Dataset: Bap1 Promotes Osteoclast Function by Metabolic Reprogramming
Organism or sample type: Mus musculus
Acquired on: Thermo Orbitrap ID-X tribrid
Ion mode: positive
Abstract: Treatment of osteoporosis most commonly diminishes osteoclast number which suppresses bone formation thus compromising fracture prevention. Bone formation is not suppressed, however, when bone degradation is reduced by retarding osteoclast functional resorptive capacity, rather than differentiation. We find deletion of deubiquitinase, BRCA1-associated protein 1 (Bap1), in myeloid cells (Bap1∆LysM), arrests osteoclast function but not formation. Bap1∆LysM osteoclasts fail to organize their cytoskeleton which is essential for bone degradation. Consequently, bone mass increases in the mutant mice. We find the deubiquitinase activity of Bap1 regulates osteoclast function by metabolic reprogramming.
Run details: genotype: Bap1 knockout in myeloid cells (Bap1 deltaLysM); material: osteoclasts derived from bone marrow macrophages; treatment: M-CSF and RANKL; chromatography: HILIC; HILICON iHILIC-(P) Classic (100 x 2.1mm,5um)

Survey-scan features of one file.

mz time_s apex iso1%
415.212 65 4.2e7 25
432.238 65 3.8e7 25
393.286 65 3.8e6 -
473.265 65 2.4e6 27
460.269 65 1.6e6 29
119.086 65 1.5e6 7
846.442 65 1.5e6 54
376.259 65 1.4e6 20
281.138 65 1.3e6 15
113.060 65 6.8e5 -
820.621 65 4.5e5 74
295.118 65 4.4e5 -
484.384 65 3.7e5 -
91.054 65 2.3e5 -
536.212 65 2.1e5 -
820.585 65 1.8e5 46
301.165 65 1.7e5 -
782.569 66 1.5e7 47
808.585 66 1.1e7 48
760.585 66 8.8e6 46
810.600 66 5.2e6 54
786.601 66 4.6e6 51
806.570 66 3.9e6 55
780.554 66 2.9e6 50
794.606 66 2.4e6 49
834.600 66 2.3e6 51
530.288 66 1.9e6 23
832.585 66 1.5e6 69
768.590 66 1.4e6 35
766.575 66 1.4e6 47
836.615 66 1.1e6 60
272.258 66 1.1e6 -
754.538 66 1.0e6 46
792.590 66 9.1e5 45
247.154 66 7.5e5 -
830.569 66 5.8e5 53
796.585 66 5.8e5 60
854.569 66 5.4e5 52
856.585 66 5.0e5 53
744.554 66 4.8e5 -
387.180 66 4.7e5 -
556.303 66 4.2e5 -
778.538 66 4.2e5 41
404.207 66 3.5e5 -
818.606 66 3.4e5 -
86.952 66 3.4e5 -
437.373 66 2.6e5 -
256.263 66 2.4e5 -
822.601 66 2.4e5 46
770.567 66 2.2e5 62
774.600 66 2.0e5 69
84.509 66 1.9e5 -
554.288 66 1.9e5 -
86.953 66 1.8e5 -
764.559 66 1.8e5 76
732.554 68 8.6e6 46
758.570 68 6.3e6 44
706.538 68 3.0e6 40
240.181 68 2.2e6 -
730.539 68 1.9e6 39
746.570 68 1.4e6 36
756.554 68 1.1e6 43
284.207 68 9.7e5 -
718.538 68 7.0e5 -
720.554 68 6.2e5 45
772.585 68 6.0e5 42
804.554 68 4.7e5 33
228.196 68 4.6e5 -
746.606 68 4.3e5 60
728.523 68 3.9e5 48
470.297 68 3.5e5 20
744.590 68 3.4e5 40
718.575 68 3.3e5 48
740.559 68 2.1e5 -
772.549 68 2.0e5 -
207.159 68 1.9e5 -
754.572 68 1.8e5 -
704.523 70 1.2e6 46
558.437 70 6.9e5 47
678.507 70 6.1e5 37
223.154 70 4.7e5 20
692.523 70 3.1e5 53
251.185 70 2.6e5 -
267.180 70 2.6e5 -
265.165 70 1.9e5 -
528.309 71 2.8e6 25
526.293 71 1.7e6 19
564.359 71 1.1e6 18
520.333 71 1.0e6 30
530.324 71 9.5e5 29
608.386 71 6.9e5 -
171.149 71 5.6e5 -
650.440 71 4.3e5 39
652.412 71 3.8e5 -
464.314 71 3.3e5 -
724.549 71 3.1e5 48
622.408 71 2.7e5 29
696.438 71 2.6e5 -
253.165 71 2.4e5 -
466.329 71 1.8e5 -
